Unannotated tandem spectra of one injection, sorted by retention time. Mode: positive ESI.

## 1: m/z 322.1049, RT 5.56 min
moz 95.092; rel 164 / moz 98.975; rel 103 / moz 109.102; rel 130 / moz 125.105; rel 120 / moz 132.988; rel 114 / moz 134.007; rel 101 / moz 140.839; rel 120 / moz 183.026; rel 152 / moz 184.125; rel 118 / moz 198.082; rel 132 / moz 268.098; rel 158 / moz 286.924; rel 97 / moz 302.121; rel 97 / moz 322.105; rel 1000

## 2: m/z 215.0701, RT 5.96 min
moz 58.050; rel 190 / moz 82.979; rel 152 / moz 110.111; rel 162 / moz 117.954; rel 150 / moz 127.061; rel 162 / moz 162.081; rel 155 / moz 165.065; rel 160 / moz 168.085; rel 157 / moz 173.054; rel 155 / moz 184.113; rel 1000 / moz 209.138; rel 172 / moz 211.982; rel 177 / moz 212.108; rel 636 / moz 213.107; rel 209

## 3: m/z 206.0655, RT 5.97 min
moz 84.958; rel 437 / moz 120.980; rel 227 / moz 128.936; rel 361 / moz 130.995; rel 471 / moz 155.057; rel 513 / moz 165.094; rel 529 / moz 183.110; rel 605 / moz 184.112; rel 1000

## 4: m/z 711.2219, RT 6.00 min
moz 268.097; rel 141 / moz 314.137; rel 160 / moz 336.121; rel 325 / moz 337.122; rel 170 / moz 338.124; rel 67 / moz 347.125; rel 49 / moz 398.091; rel 930 / moz 399.093; rel 271 / moz 400.097; rel 53 / moz 404.036; rel 45 / moz 415.849; rel 56 / moz 416.103; rel 1000 / moz 417.102; rel 365 / moz 711.219; rel 56

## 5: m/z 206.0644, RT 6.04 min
moz 81.009; rel 427 / moz 103.008; rel 393 / moz 107.066; rel 448 / moz 124.085; rel 221 / moz 145.928; rel 338 / moz 148.088; rel 269 / moz 149.108; rel 290 / moz 166.094; rel 283 / moz 184.110; rel 1000 / moz 185.109; rel 290 / moz 190.096; rel 297

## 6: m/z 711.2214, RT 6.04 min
moz 268.094; rel 34 / moz 336.120; rel 358 / moz 337.121; rel 197 / moz 338.124; rel 38 / moz 342.116; rel 40 / moz 346.095; rel 34 / moz 346.100; rel 37 / moz 388.069; rel 67 / moz 398.091; rel 630 / moz 399.091; rel 207 / moz 416.102; rel 1000 / moz 417.103; rel 354 / moz 418.106; rel 57 / moz 420.102; rel 39

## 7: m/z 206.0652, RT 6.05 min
moz 84.997; rel 318 / moz 107.950; rel 312 / moz 121.861; rel 229 / moz 131.051; rel 297 / moz 148.085; rel 385 / moz 148.984; rel 344 / moz 149.059; rel 266 / moz 155.070; rel 323 / moz 167.967; rel 234 / moz 168.080; rel 234 / moz 183.010; rel 260 / moz 184.110; rel 1000 / moz 185.117; rel 302 / moz 193.767; rel 271

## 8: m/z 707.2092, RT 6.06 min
moz 84.050; rel 67 / moz 184.073; rel 107 / moz 235.072; rel 71 / moz 268.102; rel 75 / moz 311.055; rel 82 / moz 333.118; rel 68 / moz 336.120; rel 1000 / moz 337.125; rel 251 / moz 338.126; rel 116 / moz 398.091; rel 702 / moz 408.069; rel 69 / moz 416.102; rel 877 / moz 416.186; rel 78 / moz 489.678; rel 72

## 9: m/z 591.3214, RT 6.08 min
moz 204.092; rel 144 / moz 217.974; rel 148 / moz 233.132; rel 432 / moz 240.245; rel 162 / moz 249.107; rel 158 / moz 278.190; rel 1000 / moz 279.195; rel 218 / moz 288.023; rel 158 / moz 314.138; rel 179 / moz 333.132; rel 153 / moz 336.011; rel 160 / moz 336.119; rel 381 / moz 379.214; rel 144 / moz 426.046; rel 153

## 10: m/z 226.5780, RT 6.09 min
moz 67.919; rel 345 / moz 97.993; rel 879 / moz 103.006; rel 394 / moz 117.064; rel 370 / moz 135.003; rel 388 / moz 137.960; rel 358 / moz 184.110; rel 545 / moz 185.035; rel 339 / moz 185.113; rel 1000 / moz 186.088; rel 333 / moz 187.128; rel 321 / moz 191.081; rel 321 / moz 196.118; rel 661 / moz 204.072; rel 358

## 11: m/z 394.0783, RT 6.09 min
moz 115.019; rel 124 / moz 130.887; rel 96 / moz 135.001; rel 122 / moz 136.038; rel 110 / moz 188.065; rel 128 / moz 192.932; rel 114 / moz 206.127; rel 112 / moz 268.101; rel 240 / moz 292.089; rel 152 / moz 316.082; rel 118 / moz 336.121; rel 1000 / moz 337.123; rel 186 / moz 359.220; rel 104 / moz 389.102; rel 106

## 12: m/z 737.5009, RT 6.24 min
moz 184.075; rel 96 / moz 187.164; rel 127 / moz 223.007; rel 104 / moz 290.884; rel 120 / moz 311.245; rel 118 / moz 313.279; rel 103 / moz 336.119; rel 99 / moz 342.746; rel 118 / moz 354.953; rel 99 / moz 454.183; rel 103 / moz 468.065; rel 103 / moz 619.071; rel 97 / moz 633.052; rel 97 / moz 737.503; rel 1000

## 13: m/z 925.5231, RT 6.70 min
moz 103.048; rel 113 / moz 209.126; rel 131 / moz 291.009; rel 149 / moz 313.120; rel 119 / moz 337.275; rel 212 / moz 339.295; rel 165 / moz 641.984; rel 139 / moz 730.935; rel 143 / moz 751.037; rel 131 / moz 765.674; rel 149 / moz 844.317; rel 113 / moz 922.012; rel 1000 / moz 923.019; rel 196 / moz 924.005; rel 286

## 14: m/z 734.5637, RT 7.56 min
moz 87.045; rel 76 / moz 125.003; rel 91 / moz 140.034; rel 84 / moz 184.074; rel 1000 / moz 185.074; rel 122 / moz 186.077; rel 74 / moz 253.145; rel 68 / moz 280.219; rel 75 / moz 340.038; rel 67 / moz 375.171; rel 74 / moz 508.035; rel 78 / moz 664.620; rel 86 / moz 665.644; rel 86 / moz 734.556; rel 99

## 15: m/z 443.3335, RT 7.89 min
moz 141.134; rel 135 / moz 163.148; rel 135 / moz 164.879; rel 87 / moz 191.141; rel 112 / moz 238.053; rel 151 / moz 260.831; rel 123 / moz 307.015; rel 155 / moz 347.798; rel 151 / moz 353.172; rel 84 / moz 360.196; rel 75 / moz 371.013; rel 119 / moz 399.244; rel 80 / moz 400.246; rel 87 / moz 443.331; rel 1000

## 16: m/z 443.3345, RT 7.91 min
moz 91.054; rel 96 / moz 119.111; rel 70 / moz 121.105; rel 70 / moz 140.064; rel 76 / moz 160.823; rel 62 / moz 171.067; rel 56 / moz 271.035; rel 64 / moz 358.279; rel 71 / moz 360.219; rel 101 / moz 384.469; rel 59 / moz 403.797; rel 63 / moz 405.169; rel 62 / moz 413.275; rel 63 / moz 443.335; rel 1000

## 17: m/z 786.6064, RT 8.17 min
moz 121.105; rel 119 / moz 146.983; rel 230 / moz 164.015; rel 136 / moz 184.074; rel 1000 / moz 185.077; rel 132 / moz 303.068; rel 125 / moz 313.277; rel 199 / moz 341.059; rel 130 / moz 467.291; rel 140 / moz 543.501; rel 184 / moz 599.495; rel 169 / moz 600.506; rel 253 / moz 727.571; rel 128 / moz 786.603; rel 123

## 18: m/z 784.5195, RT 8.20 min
moz 86.097; rel 111 / moz 161.136; rel 113 / moz 181.119; rel 103 / moz 184.075; rel 1000 / moz 185.076; rel 186 / moz 348.793; rel 120 / moz 471.252; rel 106 / moz 599.500; rel 237 / moz 600.509; rel 212 / moz 601.500; rel 125 / moz 666.495; rel 125 / moz 667.480; rel 125 / moz 723.491; rel 158 / moz 782.563; rel 129

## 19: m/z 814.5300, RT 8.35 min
moz 75.977; rel 96 / moz 95.083; rel 115 / moz 101.095; rel 119 / moz 113.129; rel 104 / moz 142.944; rel 100 / moz 157.101; rel 102 / moz 158.112; rel 98 / moz 164.010; rel 100 / moz 182.022; rel 144 / moz 184.074; rel 1000 / moz 537.396; rel 157 / moz 657.506; rel 102 / moz 668.335; rel 136 / moz 757.519; rel 104

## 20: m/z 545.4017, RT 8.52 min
moz 137.095; rel 174 / moz 164.030; rel 127 / moz 184.076; rel 120 / moz 184.948; rel 129 / moz 207.019; rel 111 / moz 222.046; rel 129 / moz 280.992; rel 129 / moz 334.963; rel 120 / moz 371.247; rel 111 / moz 375.341; rel 122 / moz 481.307; rel 127 / moz 503.034; rel 113 / moz 503.953; rel 115 / moz 545.399; rel 1000

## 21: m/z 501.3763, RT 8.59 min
moz 87.049; rel 134 / moz 90.055; rel 77 / moz 139.078; rel 103 / moz 265.274; rel 76 / moz 271.137; rel 65 / moz 275.003; rel 73 / moz 352.964; rel 68 / moz 390.131; rel 76 / moz 410.142; rel 74 / moz 459.417; rel 69 / moz 469.338; rel 71 / moz 479.818; rel 85 / moz 499.359; rel 118 / moz 501.376; rel 1000

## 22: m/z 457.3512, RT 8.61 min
moz 97.066; rel 147 / moz 97.099; rel 84 / moz 105.066; rel 120 / moz 161.133; rel 109 / moz 184.079; rel 96 / moz 255.040; rel 111 / moz 255.144; rel 105 / moz 315.153; rel 82 / moz 339.225; rel 120 / moz 343.218; rel 136 / moz 418.854; rel 99 / moz 454.119; rel 132 / moz 455.310; rel 101 / moz 457.349; rel 1000

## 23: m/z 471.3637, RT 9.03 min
moz 136.054; rel 94 / moz 243.171; rel 110 / moz 249.078; rel 132 / moz 267.964; rel 98 / moz 291.128; rel 98 / moz 298.936; rel 128 / moz 309.818; rel 112 / moz 342.248; rel 87 / moz 351.929; rel 103 / moz 424.372; rel 105 / moz 425.278; rel 92 / moz 425.343; rel 125 / moz 469.338; rel 112 / moz 471.364; rel 1000

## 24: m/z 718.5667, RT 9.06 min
moz 85.940; rel 93 / moz 133.107; rel 90 / moz 140.068; rel 75 / moz 164.935; rel 79 / moz 184.073; rel 1000 / moz 261.036; rel 75 / moz 292.193; rel 86 / moz 331.218; rel 79 / moz 390.267; rel 78 / moz 543.908; rel 75 / moz 575.500; rel 126 / moz 576.508; rel 82 / moz 577.517; rel 93 / moz 718.568; rel 117

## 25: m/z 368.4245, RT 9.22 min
moz 83.084; rel 90 / moz 135.117; rel 102 / moz 149.125; rel 104 / moz 162.104; rel 102 / moz 206.062; rel 154 / moz 209.124; rel 126 / moz 217.191; rel 110 / moz 256.098; rel 112 / moz 264.264; rel 176 / moz 265.274; rel 100 / moz 268.258; rel 92 / moz 324.327; rel 343 / moz 325.329; rel 272 / moz 368.426; rel 1000

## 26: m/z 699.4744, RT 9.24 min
moz 157.104; rel 72 / moz 175.131; rel 73 / moz 184.073; rel 1000 / moz 184.102; rel 104 / moz 186.121; rel 74 / moz 215.144; rel 76 / moz 311.252; rel 125 / moz 339.288; rel 266 / moz 395.030; rel 85 / moz 561.539; rel 100 / moz 637.902; rel 91 / moz 654.451; rel 75 / moz 660.383; rel 74 / moz 699.472; rel 119

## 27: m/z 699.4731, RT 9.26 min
moz 95.086; rel 90 / moz 104.110; rel 78 / moz 175.134; rel 73 / moz 184.073; rel 1000 / moz 215.160; rel 84 / moz 237.811; rel 91 / moz 244.159; rel 97 / moz 277.706; rel 85 / moz 279.261; rel 77 / moz 284.977; rel 91 / moz 337.274; rel 85 / moz 339.290; rel 225 / moz 340.288; rel 94 / moz 699.471; rel 180

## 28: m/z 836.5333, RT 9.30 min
moz 119.950; rel 170 / moz 146.977; rel 150 / moz 155.010; rel 115 / moz 184.072; rel 1000 / moz 185.077; rel 200 / moz 187.149; rel 176 / moz 283.991; rel 135 / moz 311.233; rel 135 / moz 338.939; rel 124 / moz 364.255; rel 133 / moz 399.216; rel 163 / moz 651.525; rel 265 / moz 832.591; rel 120 / moz 836.525; rel 163

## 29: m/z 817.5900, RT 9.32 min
moz 88.051; rel 144 / moz 89.063; rel 107 / moz 101.074; rel 118 / moz 159.098; rel 103 / moz 164.012; rel 153 / moz 184.073; rel 1000 / moz 184.108; rel 125 / moz 223.116; rel 101 / moz 409.738; rel 88 / moz 599.516; rel 94 / moz 633.570; rel 110 / moz 772.493; rel 89 / moz 814.527; rel 107 / moz 817.595; rel 119

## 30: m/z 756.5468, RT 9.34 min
moz 96.093; rel 70 / moz 155.005; rel 66 / moz 184.074; rel 1000 / moz 185.075; rel 63 / moz 204.089; rel 84 / moz 255.160; rel 65 / moz 284.810; rel 66 / moz 360.253; rel 71 / moz 575.495; rel 70 / moz 613.518; rel 70 / moz 614.512; rel 78 / moz 619.600; rel 70 / moz 697.474; rel 75 / moz 756.550; rel 117

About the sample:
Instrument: maXis
Sample: method: C18 reverse phase, ESI positive, maXis impact HD; run type: pooled QC
Dataset: GF vs. SPF Mouse Duodenum
